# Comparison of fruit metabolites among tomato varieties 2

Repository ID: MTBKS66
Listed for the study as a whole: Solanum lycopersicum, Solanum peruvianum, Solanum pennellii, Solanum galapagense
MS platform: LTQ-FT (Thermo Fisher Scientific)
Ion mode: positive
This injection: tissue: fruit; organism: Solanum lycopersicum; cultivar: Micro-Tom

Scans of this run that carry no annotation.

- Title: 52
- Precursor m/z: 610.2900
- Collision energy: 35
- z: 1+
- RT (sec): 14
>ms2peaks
[195.0482,16%]
[196.1207,4%]
[236.2297,6%]
[237.2000,5%]
[365.2820,6%]
[366.1913,13%]
[367.3707,3%]
[368.3018,7%]
[369.3064,9%]
[397.2548,38%]
[398.2950,95%]
[436.2551,6%]
[437.1985,11%]
[448.2141,53%]
[449.3424,100%]
[578.2176,35%]
[592.3182,4%]
[593.4020,4%]
//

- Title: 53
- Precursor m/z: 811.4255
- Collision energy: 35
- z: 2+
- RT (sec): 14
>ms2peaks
[666.2120,14%]
[680.2753,46%]
[681.0705,12%]
[722.7590,10%]
[723.5135,3%]
[728.1614,6%]
[736.3928,19%]
[737.0239,100%]
[737.8831,5%]
[788.3187,15%]
[789.0870,9%]
[793.7048,10%]
[1065.4984,5%]
[1066.4170,8%]
[1164.5457,8%]
[1165.5477,18%]
[1166.5790,7%]
[1222.5475,7%]
//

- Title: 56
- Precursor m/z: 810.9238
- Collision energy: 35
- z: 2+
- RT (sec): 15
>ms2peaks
[665.8095,10%]
[666.5263,8%]
[680.0443,57%]
[680.8989,7%]
[722.3868,10%]
[723.1015,6%]
[727.6981,6%]
[736.5516,100%]
[737.4056,12%]
[788.1014,21%]
[793.2619,11%]
[794.1216,4%]
[994.4014,5%]
[1065.3818,7%]
[1164.4773,17%]
[1165.5728,11%]
[1221.4587,8%]
[1222.4608,5%]
//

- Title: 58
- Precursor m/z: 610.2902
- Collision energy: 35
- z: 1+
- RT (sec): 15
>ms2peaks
[195.0381,13%]
[196.1542,6%]
[236.2298,6%]
[237.2399,4%]
[365.2603,6%]
[366.2462,13%]
[368.3256,6%]
[369.2484,10%]
[397.2041,46%]
[398.2019,92%]
[435.3013,3%]
[436.3307,7%]
[437.2759,12%]
[448.1678,46%]
[449.2327,100%]
[577.6440,4%]
[578.2797,30%]
[593.2919,4%]
//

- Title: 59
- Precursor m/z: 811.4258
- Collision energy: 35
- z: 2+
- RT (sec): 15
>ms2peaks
[666.2650,10%]
[666.9855,5%]
[680.3147,50%]
[681.0414,13%]
[722.7640,11%]
[723.4728,4%]
[728.0820,5%]
[736.7950,100%]
[737.5029,40%]
[788.4178,22%]
[793.6581,9%]
[794.4230,5%]
[802.1771,4%]
[1066.5204,5%]
[1164.6121,7%]
[1165.5056,17%]
[1166.4739,6%]
[1222.5286,6%]
//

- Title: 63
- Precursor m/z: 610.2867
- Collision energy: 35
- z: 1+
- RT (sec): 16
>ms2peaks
[195.1406,12%]
[196.2010,5%]
[236.2253,7%]
[365.1865,6%]
[366.2557,9%]
[368.3097,6%]
[369.2603,11%]
[397.2161,41%]
[398.2485,98%]
[435.2880,3%]
[436.1935,5%]
[437.1358,12%]
[448.1704,40%]
[449.2148,100%]
[577.2858,3%]
[578.4223,32%]
[592.4315,3%]
[593.3304,4%]
//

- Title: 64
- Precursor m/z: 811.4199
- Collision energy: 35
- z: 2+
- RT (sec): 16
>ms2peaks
[666.3539,14%]
[680.3245,47%]
[681.0584,12%]
[722.9388,18%]
[727.7007,4%]
[736.8173,100%]
[737.4671,36%]
[788.5258,25%]
[793.6750,10%]
[802.1559,4%]
[1065.5735,5%]
[1066.4595,9%]
[1164.4402,9%]
[1165.4731,18%]
[1166.4447,7%]
[1221.7031,4%]
[1222.5502,9%]
[1223.4806,4%]
//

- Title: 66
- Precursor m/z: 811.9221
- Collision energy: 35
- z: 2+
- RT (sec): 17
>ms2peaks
[666.7000,12%]
[680.1797,20%]
[680.8396,29%]
[681.4562,6%]
[723.5438,12%]
[728.5669,6%]
[736.6204,28%]
[737.4968,100%]
[789.0904,20%]
[793.7657,7%]
[794.5213,10%]
[802.4111,4%]
[1066.5249,6%]
[1067.6187,4%]
[1165.5120,10%]
[1166.4923,12%]
[1222.5439,5%]
[1223.5007,5%]
//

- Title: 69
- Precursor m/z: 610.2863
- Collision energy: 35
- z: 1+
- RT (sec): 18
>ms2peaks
[195.0494,16%]
[196.1877,6%]
[236.0846,6%]
[237.2278,4%]
[337.2203,3%]
[365.1384,6%]
[366.2592,12%]
[368.1595,6%]
[369.2780,8%]
[397.2376,43%]
[398.2255,95%]
[436.2719,7%]
[437.2353,12%]
[448.2279,45%]
[449.1918,100%]
[578.2568,32%]
[592.3393,4%]
[593.2630,4%]
//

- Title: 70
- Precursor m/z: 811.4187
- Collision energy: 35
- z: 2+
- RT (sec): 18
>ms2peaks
[666.1940,9%]
[666.9757,4%]
[680.2116,46%]
[681.0026,11%]
[723.0875,13%]
[728.0836,5%]
[736.8972,100%]
[737.8984,5%]
[788.4431,22%]
[793.5253,8%]
[801.9628,3%]
[1065.4233,4%]
[1066.4912,6%]
[1164.5304,7%]
[1165.5092,17%]
[1166.4506,4%]
[1221.5807,3%]
[1222.4825,6%]
//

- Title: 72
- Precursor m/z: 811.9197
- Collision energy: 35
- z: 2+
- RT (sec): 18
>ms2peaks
[666.6929,18%]
[680.2405,36%]
[680.9642,53%]
[722.7593,8%]
[723.3920,16%]
[736.8867,81%]
[737.5526,100%]
[788.7390,22%]
[789.4679,12%]
[794.2318,13%]
[802.5528,6%]
[1066.4268,6%]
[1067.5479,8%]
[1164.5383,6%]
[1165.6086,18%]
[1166.5793,17%]
[1222.6178,8%]
[1223.5864,8%]
//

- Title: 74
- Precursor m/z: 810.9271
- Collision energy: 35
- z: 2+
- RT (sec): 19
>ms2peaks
[666.0992,21%]
[666.9454,5%]
[680.0632,69%]
[680.9120,7%]
[722.6175,22%]
[727.6922,8%]
[736.3819,100%]
[736.9888,69%]
[788.0518,31%]
[793.1990,9%]
[794.0262,6%]
[994.4042,6%]
[1065.4904,12%]
[1066.4612,5%]
[1164.4451,25%]
[1165.5088,17%]
[1221.5100,12%]
[1222.5576,7%]
//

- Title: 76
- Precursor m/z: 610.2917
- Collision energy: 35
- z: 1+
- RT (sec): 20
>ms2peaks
[195.1675,10%]
[196.1392,5%]
[224.2708,3%]
[236.2104,7%]
[237.2524,4%]
[365.1904,5%]
[366.2914,12%]
[368.2239,5%]
[369.3160,11%]
[397.2145,41%]
[398.2524,95%]
[436.1879,6%]
[437.2099,12%]
[448.2526,43%]
[449.2849,100%]
[577.6358,5%]
[578.3391,26%]
[592.2846,3%]
//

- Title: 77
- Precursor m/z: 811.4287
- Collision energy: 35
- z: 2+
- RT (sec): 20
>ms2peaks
[666.2298,11%]
[679.7896,8%]
[680.4658,41%]
[681.4118,3%]
[722.4738,5%]
[723.1357,10%]
[727.7798,3%]
[728.4950,4%]
[736.9197,100%]
[788.4530,18%]
[793.7060,8%]
[995.4589,3%]
[1065.4258,4%]
[1066.4741,6%]
[1164.5985,7%]
[1165.5120,16%]
[1166.5413,5%]
[1222.5044,7%]
//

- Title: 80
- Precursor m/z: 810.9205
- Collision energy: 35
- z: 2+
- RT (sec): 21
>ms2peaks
[666.0932,13%]
[680.0280,48%]
[680.9098,6%]
[722.6097,15%]
[727.6221,4%]
[728.5433,3%]
[736.5839,100%]
[737.5202,9%]
[788.0862,19%]
[793.5561,10%]
[801.4556,3%]
[994.4990,4%]
[1065.4728,7%]
[1066.5217,5%]
[1164.5276,17%]
[1165.4994,6%]
[1221.5291,7%]
[1222.5128,6%]
//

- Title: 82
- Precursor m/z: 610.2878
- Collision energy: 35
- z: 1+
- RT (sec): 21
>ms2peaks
[195.0946,14%]
[196.1123,4%]
[236.1836,7%]
[237.2273,3%]
[337.2353,3%]
[365.1851,4%]
[366.2139,12%]
[368.1932,6%]
[369.2763,9%]
[397.2640,46%]
[398.2648,94%]
[436.2925,8%]
[437.2672,11%]
[448.2418,43%]
[449.2197,100%]
[578.2841,32%]
[592.4102,3%]
[593.4216,3%]
//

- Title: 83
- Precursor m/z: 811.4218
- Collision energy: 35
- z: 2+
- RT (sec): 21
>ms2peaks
[666.1954,13%]
[666.9144,4%]
[679.9869,27%]
[680.6602,42%]
[722.7873,13%]
[728.4872,3%]
[736.7323,100%]
[737.4361,28%]
[788.4637,27%]
[793.2906,5%]
[794.0646,8%]
[1065.4047,6%]
[1066.4478,7%]
[1164.4778,10%]
[1165.5460,17%]
[1166.5292,5%]
[1221.5448,4%]
[1222.5399,7%]
//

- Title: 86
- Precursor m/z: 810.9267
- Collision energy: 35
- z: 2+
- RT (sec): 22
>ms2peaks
[665.8379,13%]
[666.5951,13%]
[680.0320,100%]
[680.9404,7%]
[722.5977,21%]
[727.6027,7%]
[736.3015,92%]
[736.9520,84%]
[787.8148,17%]
[788.5877,17%]
[793.1345,16%]
[994.4003,6%]
[1065.4167,13%]
[1066.5012,8%]
[1164.4924,29%]
[1165.4755,17%]
[1221.4656,14%]
[1222.5017,9%]
//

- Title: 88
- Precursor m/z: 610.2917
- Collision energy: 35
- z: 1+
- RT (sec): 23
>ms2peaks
[195.0689,12%]
[196.1276,4%]
[236.1318,8%]
[237.1374,3%]
[365.3208,6%]
[366.3321,12%]
[368.3036,6%]
[369.2420,8%]
[397.2454,44%]
[398.2433,90%]
[436.3661,6%]
[437.2938,10%]
[448.2421,46%]
[449.3016,100%]
[577.3079,2%]
[578.2248,28%]
[592.4332,4%]
[593.3981,5%]
//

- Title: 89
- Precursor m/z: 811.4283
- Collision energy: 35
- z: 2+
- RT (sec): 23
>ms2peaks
[666.1979,12%]
[666.9680,4%]
[679.8212,6%]
[680.4526,41%]
[722.7664,10%]
[723.4929,5%]
[728.1328,6%]
[736.9746,100%]
[788.4951,16%]
[793.7170,11%]
[802.0219,4%]
[1065.3866,4%]
[1066.4390,6%]
[1164.4104,5%]
[1165.4709,13%]
[1166.4619,5%]
[1221.6658,3%]
[1222.5417,5%]
//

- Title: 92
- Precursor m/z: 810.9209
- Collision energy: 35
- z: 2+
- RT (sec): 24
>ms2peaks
[666.0273,17%]
[679.7936,31%]
[680.4520,29%]
[722.3487,10%]
[723.1590,7%]
[727.6188,5%]
[736.5251,100%]
[737.3589,16%]
[788.0226,16%]
[792.6923,4%]
[793.5737,8%]
[801.4185,5%]
[994.4073,4%]
[1065.3828,8%]
[1066.4891,4%]
[1164.5062,17%]
[1165.5132,11%]
[1221.5365,10%]
//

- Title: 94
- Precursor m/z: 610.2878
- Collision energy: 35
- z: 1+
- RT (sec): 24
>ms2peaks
[195.0471,14%]
[196.1684,7%]
[236.2290,11%]
[237.1920,4%]
[365.2165,7%]
[366.3221,12%]
[368.1915,7%]
[369.1671,10%]
[381.2789,2%]
[397.2026,46%]
[398.2102,91%]
[436.1786,5%]
[437.2280,13%]
[448.2172,50%]
[449.2068,100%]
[577.6282,6%]
[578.2905,31%]
[593.3964,4%]
//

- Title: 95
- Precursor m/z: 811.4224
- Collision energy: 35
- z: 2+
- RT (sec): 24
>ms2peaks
[666.1832,13%]
[666.9630,5%]
[680.3775,66%]
[722.8441,13%]
[723.5280,4%]
[728.0948,6%]
[736.4152,30%]
[737.0290,100%]
[737.9387,4%]
[788.2872,17%]
[788.9382,6%]
[793.9429,10%]
[1065.4653,4%]
[1066.5010,8%]
[1164.5034,9%]
[1165.4897,19%]
[1166.4911,6%]
[1222.5753,8%]
//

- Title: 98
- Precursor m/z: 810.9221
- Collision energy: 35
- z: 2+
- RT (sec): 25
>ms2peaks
[666.0484,22%]
[680.0389,88%]
[680.8976,9%]
[722.5827,19%]
[727.6392,7%]
[736.3228,100%]
[736.9692,83%]
[787.8987,18%]
[788.5423,13%]
[793.0497,13%]
[793.7967,5%]
[994.2796,6%]
[1065.4218,13%]
[1066.4474,5%]
[1164.5095,26%]
[1165.5397,15%]
[1221.4941,12%]
[1222.4877,6%]
//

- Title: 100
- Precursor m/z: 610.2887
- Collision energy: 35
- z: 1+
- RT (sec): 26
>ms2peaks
[175.2108,3%]
[195.1257,12%]
[196.1432,5%]
[236.1609,5%]
[237.2607,4%]
[365.2567,7%]
[366.3286,12%]
[368.2552,6%]
[369.2533,11%]
[397.2067,46%]
[398.1946,96%]
[436.0752,5%]
[437.2382,11%]
[448.1649,49%]
[449.2680,100%]
[578.3209,32%]
[592.3082,4%]
[593.2707,4%]
//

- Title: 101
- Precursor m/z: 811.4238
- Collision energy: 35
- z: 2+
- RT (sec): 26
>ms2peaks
[666.4377,10%]
[680.2483,53%]
[680.8956,14%]
[723.0681,21%]
[728.6586,6%]
[736.4268,23%]
[737.0468,100%]
[737.9514,7%]
[788.3214,17%]
[788.9973,10%]
[793.6287,11%]
[802.0912,7%]
[1065.4192,4%]
[1066.4064,7%]
[1164.5596,8%]
[1165.5437,19%]
[1166.5277,6%]
[1222.5732,7%]
//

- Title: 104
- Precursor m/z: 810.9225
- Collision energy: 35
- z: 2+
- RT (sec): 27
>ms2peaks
[665.9074,13%]
[666.6004,13%]
[679.7943,53%]
[680.4692,43%]
[722.6595,22%]
[728.0644,7%]
[736.2990,100%]
[736.9724,84%]
[787.8257,19%]
[788.6226,21%]
[793.1368,13%]
[994.4389,7%]
[1065.3540,17%]
[1066.5095,7%]
[1164.4506,29%]
[1165.5015,15%]
[1221.5337,13%]
[1222.4517,8%]
//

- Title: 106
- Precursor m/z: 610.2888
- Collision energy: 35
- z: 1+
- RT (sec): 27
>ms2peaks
[174.2158,3%]
[195.1702,11%]
[196.0804,5%]
[236.1240,6%]
[237.1335,3%]
[365.1630,6%]
[366.3192,12%]
[368.2495,6%]
[369.3051,10%]
[397.1686,46%]
[398.2846,87%]
[435.3570,4%]
[436.1681,5%]
[437.2056,10%]
[448.2158,44%]
[449.2123,100%]
[578.2318,32%]
[593.1266,3%]
//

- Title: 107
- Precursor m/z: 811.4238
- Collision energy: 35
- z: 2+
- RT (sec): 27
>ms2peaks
[666.2421,15%]
[680.2520,51%]
[680.9715,14%]
[722.8121,11%]
[723.6153,5%]
[728.1280,5%]
[736.7922,100%]
[737.6550,26%]
[788.3495,16%]
[789.0358,6%]
[793.6575,11%]
[1065.3838,5%]
[1066.4238,8%]
[1164.5114,10%]
[1165.4917,19%]
[1166.4802,6%]
[1221.5983,5%]
[1222.6279,8%]
//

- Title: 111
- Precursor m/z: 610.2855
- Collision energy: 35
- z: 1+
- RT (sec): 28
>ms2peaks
[195.0785,13%]
[196.1255,5%]
[236.1624,6%]
[365.1555,6%]
[366.2280,12%]
[368.2950,7%]
[369.2974,7%]
[397.2257,40%]
[398.2680,94%]
[435.2686,5%]
[436.3220,7%]
[437.2878,12%]
[448.2372,50%]
[449.2299,100%]
[561.1600,4%]
[578.2792,29%]
[592.2282,6%]
[593.2003,5%]
//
